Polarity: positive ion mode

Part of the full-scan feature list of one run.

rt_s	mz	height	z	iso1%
190	383.168	2.9e4	1	20
190	439.701	8.6e3	2	43
190	394.199	7.5e3	-	-
190	665.342	6.8e3	-	-
190	358.712	6.8e3	-	-
190	822.420	5.7e3	-	-
190	610.721	1.2e4	-	-
190	762.890	1.1e4	-	-
190	876.913	9.8e3	2	98
190	584.950	9.6e3	3	99
190	744.359	7.9e3	2	77
190	610.516	1.3e4	-	-
190	569.603	7.8e3	-	-
190	611.116	5.6e3	-	-
190	781.737	5.5e3	-	-
191	610.911	7.9e3	-	-
191	600.321	1.8e4	3	98
191	477.304	1.2e4	2	62
191	569.277	9.2e3	-	-
191	521.807	8.8e3	2	60
191	544.277	6.9e3	-	-
191	863.412	5.8e3	-	-
192	581.323	1.5e4	2	68
192	582.320	9.3e3	3	64
192	608.625	8.1e3	3	94
192	177.953	6.0e3	-	-
192	609.301	5.6e3	-	-
192	626.862	1.9e4	1	28
192	579.311	1.4e4	2	58
192	503.788	1.0e4	-	-
192	912.424	6.2e3	1	75
192	671.371	5.8e3	-	-
192	236.999	5.6e3	-	-
193	430.242	2.9e4	1	23
193	682.852	1.3e4	2	57
193	503.533	9.9e3	2	61
193	682.602	9.4e3	2	120
193	546.484	8.6e3	-	-
193	546.686	7.5e3	-	-
193	546.280	5.8e3	-	-
193	691.586	5.7e3	1	65
193	878.424	5.6e3	-	-
194	553.675	1.4e4	-	-
194	553.874	1.1e4	-	-
194	553.474	9.4e3	1	26
194	691.841	8.9e3	2	68
194	692.090	8.0e3	2	46
194	554.078	7.8e3	-	-
194	744.048	5.7e3	-	-
194	791.423	2.5e4	2	49
194	576.822	2.0e4	-	-
194	689.897	1.6e4	1	24
194	767.758	1.4e4	3	131
194	633.139	1.3e4	-	-
194	633.943	8.3e3	-	-
194	775.416	7.9e3	1	29
194	585.811	6.4e3	-	-
194	441.843	6.1e3	3	67
194	561.302	6.1e3	-	-
194	594.790	5.3e3	-	-
194	466.265	2.5e4	2	57
194	633.542	2.3e4	-	-
194	791.171	1.4e4	2	155
194	482.233	8.5e3	-	-
194	641.127	6.4e3	-	-
195	481.986	8.2e3	2	64
195	645.594	2.1e4	2	42
195	645.341	1.8e4	2	94
195	626.838	1.1e4	-	-
195	860.114	1.0e4	3	128
195	655.081	8.1e3	2	46
195	626.586	7.1e3	2	102
195	610.599	7.0e3	-	-
195	524.271	6.2e3	-	-
195	422.563	6.1e3	-	-
196	259.199	2.0e4	-	-
196	563.812	1.1e4	2	74
196	652.312	1.0e4	2	74
196	644.329	8.9e3	2	68
196	660.298	8.8e3	-	-
196	440.530	8.6e3	3	63
196	660.791	6.9e3	-	-
196	718.030	2.2e4	3	124
196	255.945	1.1e4	-	-
196	548.264	7.7e3	2	69
196	548.512	6.9e3	-	-
196	733.390	5.5e3	-	-
196	730.677	5.5e3	3	137
196	561.630	5.3e3	3	79
197	737.698	6.9e3	3	122
197	740.699	6.0e3	3	103
197	626.946	5.6e3	-	-
197	553.782	1.8e4	2	36
197	553.530	1.5e4	2	74
197	203.063	8.6e3	-	-
197	793.770	7.7e3	3	73
197	140.998	7.3e3	-	-
197	631.091	6.4e3	2	95
197	256.168	5.3e3	-	-
197	631.339	8.4e3	2	42
197	232.927	5.8e3	-	-
198	677.326	1.8e4	2	65
198	464.537	6.0e3	3	73
198	550.630	5.6e3	3	101
198	471.944	8.5e3	3	89
198	732.387	8.1e3	-	-
198	774.350	2.8e4	-	-
198	425.625	2.6e4	2	35
198	741.705	2.1e4	3	123
198	643.257	1.7e4	1	31
198	812.296	1.4e4	-	-
198	398.662	1.3e4	2	54
198	736.382	1.2e4	1	38
198	645.661	1.0e4	3	98
198	566.273	8.5e3	-	-
198	417.637	8.0e3	2	59
198	566.023	7.2e3	-	-
198	797.337	6.7e3	-	-
198	572.218	6.5e3	-	-
199	692.874	5.7e3	2	97
199	575.990	2.2e4	3	89
199	557.312	1.4e4	-	-
199	556.980	8.4e3	-	-
199	712.015	7.1e3	-	-
199	236.999	5.5e3	-	-
199	743.393	1.6e4	3	106
199	574.307	8.0e3	-	-
199	781.415	6.7e3	3	119
199	863.476	5.5e3	1	66
200	769.335	3.9e4	-	-
200	705.392	2.5e4	-	-
200	591.645	2.2e4	3	81
200	846.268	2.0e4	-	-
200	939.842	1.3e4	-	-
200	185.114	1.2e4	-	-
200	907.030	1.0e4	-	-
200	939.739	1.0e4	3	125
200	756.031	1.0e4	3	111
200	907.220	9.9e3	-	-
200	756.193	8.3e3	-	-
200	939.627	8.1e3	3	165
200	574.056	7.8e3	-	-
200	907.432	7.7e3	-	-
200	752.402	6.9e3	2	58
200	566.826	6.4e3	-	-
200	886.959	6.1e3	-	-
200	849.861	5.7e3	-	-
200	769.517	2.1e4	-	-
200	650.982	1.7e4	-	-
200	939.854	1.3e4	-	-
200	846.373	1.2e4	-	-
200	905.925	8.6e3	-	-
200	272.936	7.2e3	-	-
200	659.823	6.4e3	-	-
200	846.067	2.8e4	-	-
200	846.168	2.3e4	-	-
200	627.315	1.4e4	-	-
200	689.018	1.3e4	3	113
200	611.975	1.2e4	3	111
200	846.470	7.7e3	-	-
200	333.133	7.4e3	-	-
200	766.932	6.7e3	-	-
200	769.702	6.1e3	-	-
200	660.069	6.1e3	-	-
200	604.293	6.1e3	3	112
201	762.879	1.6e4	2	52
201	603.287	1.2e4	3	91
201	940.185	9.5e3	-	-
201	521.237	6.5e3	3	81
201	528.053	6.0e3	-	-
201	240.150	1.9e4	-	-
201	895.623	1.3e4	-	-
201	746.691	1.3e4	-	-
201	895.818	1.1e4	-	-
201	896.019	9.4e3	-	-
201	747.024	6.8e3	-	-
201	896.219	5.7e3	-	-
201	370.507	2.5e4	3	57
201	555.252	1.3e4	2	66
201	746.521	1.3e4	3	78
201	547.270	7.6e3	-	-
201	738.391	6.6e3	-	-
201	680.355	5.7e3	-	-
201	849.967	5.3e3	-	-
201	527.956	2.0e4	2	45
201	870.011	2.0e4	-	-
201	870.415	1.4e4	-	-
201	725.014	1.3e4	3	95
201	537.442	6.3e3	-	-
201	716.253	6.1e3	-	-
202	703.268	1.9e4	3	97
202	527.705	1.9e4	2	72
202	690.620	1.9e4	3	110
202	869.809	1.6e4	1	31
202	725.007	1.2e4	3	103
202	942.396	1.2e4	2	105
202	594.301	1.1e4	2	115
202	869.612	7.3e3	-	-
202	594.548	1.6e4	2	42
202	725.178	1.1e4	-	-
202	792.395	7.8e3	-	-
202	675.662	6.7e3	3	79
202	581.817	6.4e3	2	79
202	566.802	6.4e3	-	-
202	628.596	5.4e3	-	-
202	639.022	5.4e3	-	-
202	692.814	1.8e4	2	58
202	474.863	1.5e4	3	78
202	712.292	8.3e3	-	-
202	641.248	8.1e3	-	-
203	614.828	6.6e3	2	76
203	165.049	6.0e3	-	-
203	726.921	1.2e4	-	-
203	272.933	8.4e3	-	-
203	664.352	7.9e3	-	-
203	719.623	6.6e3	-	-
203	575.564	5.4e3	3	119
203	655.958	2.5e4	-	-
203	656.159	2.1e4	-	-
203	655.755	1.3e4	1	26
203	819.440	1.3e4	2	160
203	726.909	1.3e4	2	55
203	663.549	9.4e3	-	-
203	754.873	8.2e3	-	-
203	726.659	8.0e3	2	137
203	922.725	5.7e3	-	-
204	819.687	2.3e4	2	52
204	656.356	1.5e4	-	-
204	830.459	1.2e4	-	-
204	784.816	1.0e4	-	-
204	830.355	8.9e3	-	-
204	922.504	7.2e3	-	-
204	656.556	7.1e3	-	-
204	141.960	6.2e3	-	-
204	784.609	9.0e3	-	-
204	809.909	8.8e3	2	107
204	922.614	8.0e3	-	-
204	664.364	7.5e3	-	-
204	427.674	2.5e4	2	39
204	744.670	7.7e3	-	-
204	410.209	6.5e3	-	-
204	584.352	6.3e3	-	-
204	732.395	6.1e3	1	39
204	817.438	5.9e3	-	-
204	744.921	5.8e3	-	-
204	699.339	5.5e3	-	-
204	446.650	5.3e3	-	-
205	538.270	7.6e3	2	60
205	625.922	6.9e3	-	-
205	613.087	6.5e3	2	46
205	816.387	5.8e3	-	-
205	654.347	2.0e4	1	15
205	654.550	1.2e4	-	-
205	545.288	1.2e4	3	72
205	545.122	7.4e3	3	136
205	388.193	1.9e4	2	43
205	721.381	7.1e3	2	64
205	817.673	6.0e3	-	-
206	203.063	1.2e4	-	-
206	805.184	7.8e3	-	-
206	679.028	6.0e3	-	-
206	842.802	3.9e4	-	-
206	842.401	3.6e4	1	21
206	843.002	2.5e4	-	-
206	873.942	1.8e4	2	89
206	678.688	9.8e3	-	-
206	678.519	8.1e3	3	114
206	708.666	7.3e3	-	-
206	708.490	6.2e3	2	67
206	708.834	5.6e3	-	-
206	582.962	5.3e3	3	126
206	637.865	2.9e4	1	31
206	842.199	1.7e4	1	82
206	678.697	9.9e3	-	-
206	850.187	8.7e3	-	-
206	595.619	8.5e3	3	96
206	850.387	7.3e3	-	-
206	446.961	7.0e3	2	43
207	850.592	5.7e3	-	-
207	758.996	2.0e4	-	-
207	759.192	2.0e4	-	-
207	632.666	1.8e4	3	72
207	632.831	1.8e4	-	-
207	759.391	1.6e4	-	-
207	759.593	9.9e3	-	-
207	758.790	9.8e3	1	55
207	948.738	5.3e3	-	-
207	639.013	1.1e4	-	-
207	650.663	7.5e3	3	103
207	488.505	9.9e3	-	-
207	615.900	7.7e3	-	-
207	766.783	6.1e3	-	-
207	616.101	5.8e3	-	-
208	522.809	1.9e4	2	57
208	615.707	7.9e3	-	-
208	615.502	6.6e3	-	-
208	563.317	8.2e3	-	-
208	469.434	7.4e3	-	-
208	562.919	6.5e3	-	-
208	761.161	5.6e3	-	-
208	648.547	5.3e3	-	-
208	573.278	1.4e4	2	53
208	600.306	1.3e4	-	-
208	255.942	1.1e4	-	-
208	600.506	1.1e4	-	-
208	563.123	1.0e4	-	-
208	395.170	1.0e4	3	48
208	592.255	9.7e3	2	55
208	600.105	8.2e3	-	-
208	750.125	7.2e3	2	58
208	600.707	6.5e3	-	-
208	703.643	6.0e3	-	-
208	760.406	5.8e3	2	124
208	584.268	5.3e3	2	60
209	720.787	9.6e3	2	83
209	304.247	8.6e3	-	-
209	165.045	7.1e3	-	-
209	646.203	6.5e3	-	-
209	750.384	5.9e3	-	-
209	701.819	8.2e3	-	-
209	702.311	6.3e3	-	-
209	610.573	1.1e4	2	44
210	813.428	9.3e3	3	139
210	610.323	8.3e3	2	96
210	814.436	7.9e3	-	-
210	236.999	5.8e3	-	-
210	331.208	7.9e3	1	21
210	678.518	5.6e3	-	-
211	646.092	2.3e4	2	42
211	645.842	1.8e4	2	111
211	860.789	8.4e3	3	139
211	188.918	1.2e4	-	-
211	273.951	5.7e3	-	-
211	770.919	6.8e3	2	87
211	781.417	6.7e3	-	-
212	778.400	7.6e3	2	70
212	763.930	6.7e3	-	-
212	778.647	6.0e3	-	-
212	882.890	1.6e4	2	81
212	623.121	1.1e4	-	-
212	601.579	1.0e4	3	93
212	697.537	8.1e3	-	-
212	623.324	8.1e3	-	-
212	697.371	6.8e3	3	84
213	620.255	1.5e4	2	63
213	465.887	5.7e3	3	73
213	712.048	3.5e4	3	119
213	678.369	3.9e4	-	-
213	847.712	3.2e4	1	58
213	679.178	2.4e4	-	-
213	686.361	1.8e4	-	-
213	710.979	1.6e4	-	-
213	711.185	1.5e4	-	-
213	857.701	1.3e4	-	-
213	857.446	1.2e4	2	66
213	788.608	1.2e4	-	-
213	888.469	1.2e4	2	66
213	888.727	1.1e4	-	-
213	657.343	1.1e4	-	-
213	788.404	1.0e4	-	-
213	533.001	1.0e4	-	-
213	657.175	8.6e3	3	88
213	711.382	8.4e3	-	-
213	710.783	7.6e3	-	-
213	857.205	7.1e3	-	-
213	888.220	5.7e3	1	79
213	683.364	5.3e3	-	-
213	789.005	5.3e3	-	-
214	686.162	1.9e4	-	-
214	686.560	1.3e4	-	-
214	857.688	1.1e4	-	-
214	685.958	1.0e4	-	-
214	629.789	8.5e3	-	-
214	690.128	8.5e3	-	-
214	532.747	8.2e3	2	88
214	788.807	7.9e3	-	-
214	815.440	7.9e3	-	-
214	853.809	6.8e3	-	-
214	686.764	6.5e3	-	-
214	709.993	6.1e3	-	-
214	853.454	5.8e3	-	-
214	710.317	5.7e3	-	-
214	682.970	5.7e3	-	-
214	786.918	5.7e3	-	-
214	648.765	2.3e4	2	57
214	594.538	1.4e4	2	36
214	689.875	1.0e4	-	-
214	640.783	5.8e3	-	-
214	594.547	1.7e4	-	-
214	594.291	1.4e4	2	81
214	792.049	8.8e3	-	-
214	782.328	7.6e3	3	104
214	792.718	7.4e3	-	-
214	795.311	6.0e3	-	-
214	786.727	6.0e3	3	137
214	599.321	6.7e3	-	-
215	709.307	6.2e3	3	89
215	599.071	7.5e3	2	37
215	721.953	5.5e3	-	-
215	640.981	7.7e3	1	27
